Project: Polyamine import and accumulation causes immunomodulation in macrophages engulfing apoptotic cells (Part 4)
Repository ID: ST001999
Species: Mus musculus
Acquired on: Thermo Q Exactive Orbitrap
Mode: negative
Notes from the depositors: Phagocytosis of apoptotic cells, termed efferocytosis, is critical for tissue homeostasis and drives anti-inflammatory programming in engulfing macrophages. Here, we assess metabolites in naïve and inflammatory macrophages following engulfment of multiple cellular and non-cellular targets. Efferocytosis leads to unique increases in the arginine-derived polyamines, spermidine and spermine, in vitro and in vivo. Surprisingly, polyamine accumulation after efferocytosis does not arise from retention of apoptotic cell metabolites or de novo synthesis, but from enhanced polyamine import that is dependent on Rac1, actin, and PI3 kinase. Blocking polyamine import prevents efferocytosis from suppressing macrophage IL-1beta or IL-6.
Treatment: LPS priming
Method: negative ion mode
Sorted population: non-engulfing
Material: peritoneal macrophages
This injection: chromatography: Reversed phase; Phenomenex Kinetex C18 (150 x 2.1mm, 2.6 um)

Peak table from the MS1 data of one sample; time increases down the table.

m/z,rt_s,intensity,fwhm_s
124.965,36,1.3e5,3
646.782,36,1.2e5,3
169.833,36,9.1e4,4
608.836,36,8.1e4,2
159.964,36,6.2e4,3
129.869,36,5.8e4,4
170.056,36,3.5e4,4
79.964,36,3.2e4,1
137.890,37,1.4e5,6
88.987,37,1.4e5,2
294.927,37,1.3e5,2
548.805,37,1.2e5,3
450.829,37,1.2e5,3
140.045,37,1.1e5,5
188.858,37,8.7e4,2
197.894,37,8.7e4,4
254.913,37,8.2e4,2
106.013,37,7.7e4,5
188.865,37,6.8e4,2
170.892,37,6.2e4,5
237.988,37,6.0e4,2
306.844,37,5.3e4,4
193.034,37,4.8e4,4
630.817,37,4.1e4,1
303.979,37,1.5e5,1
328.484,37,1.5e5,1
250.976,37,1.3e5,1
434.864,37,1.3e5,2
330.481,37,1.3e5,1
388.829,37,1.2e5,4
165.039,37,1.2e5,2
246.982,37,1.2e5,1
199.969,37,1.2e5,1
331.479,37,1.1e5,1
462.988,37,9.9e4,1
327.486,37,9.4e4,1
356.983,37,7.8e4,1
254.902,37,7.6e4,2
178.893,37,7.4e4,1
91.989,37,6.8e4,4
355.984,37,6.2e4,2
254.889,37,6.1e4,1
230.848,37,1.4e5,1
91.965,37,9.1e4,2
80.915,38,1.5e5,2
78.917,38,1.4e5,2
141.007,39,1.5e5,3
312.903,39,1.4e5,1
76.957,39,1.2e5,2
364.961,39,1.6e5,4
306.955,39,1.4e5,3
200.954,39,1.3e5,3
124.006,39,1.3e5,2
226.056,39,1.2e5,2
217.018,39,1.2e5,1
201.037,39,1.2e5,3
350.945,39,8.2e4,3
498.956,39,7.9e4,2
111.007,39,7.8e4,2
169.011,39,6.8e4,2
418.949,39,5.3e4,3
246.960,39,1.1e5,3
222.061,39,9.6e4,1
139.000,39,9.4e4,2
83.012,39,7.8e4,2
372.927,39,5.1e4,2
84.950,40,1.2e5,2
205.052,40,6.3e4,2
454.930,40,6.0e4,2
580.959,40,4.5e4,3
470.961,40,4.5e4,2
137.034,40,1.3e5,4
116.070,40,1.2e5,2
114.055,40,9.5e4,5
115.919,40,1.5e5,3
130.943,40,1.4e5,2
388.958,40,1.0e5,3
484.977,40,7.6e4,2
782.941,40,3.6e4,5
402.974,41,1.7e5,3
608.990,41,1.2e5,5
121.030,41,1.0e5,2
94.979,41,9.3e4,7
468.945,41,8.6e4,3
550.949,41,8.3e4,3
632.952,41,6.6e4,2
676.976,41,6.6e4,10
714.954,41,6.1e4,3
690.992,41,6.0e4,9
171.047,41,6.0e4,2
618.936,41,5.9e4,3
700.939,41,5.8e4,2
432.948,41,4.5e4,3
114.935,41,4.2e4,2
662.963,41,4.2e4,2
150.066,41,3.6e4,4
686.922,41,3.6e4,2
542.961,41,3.6e4,1
85.984,41,3.6e4,6
864.943,41,3.5e4,2
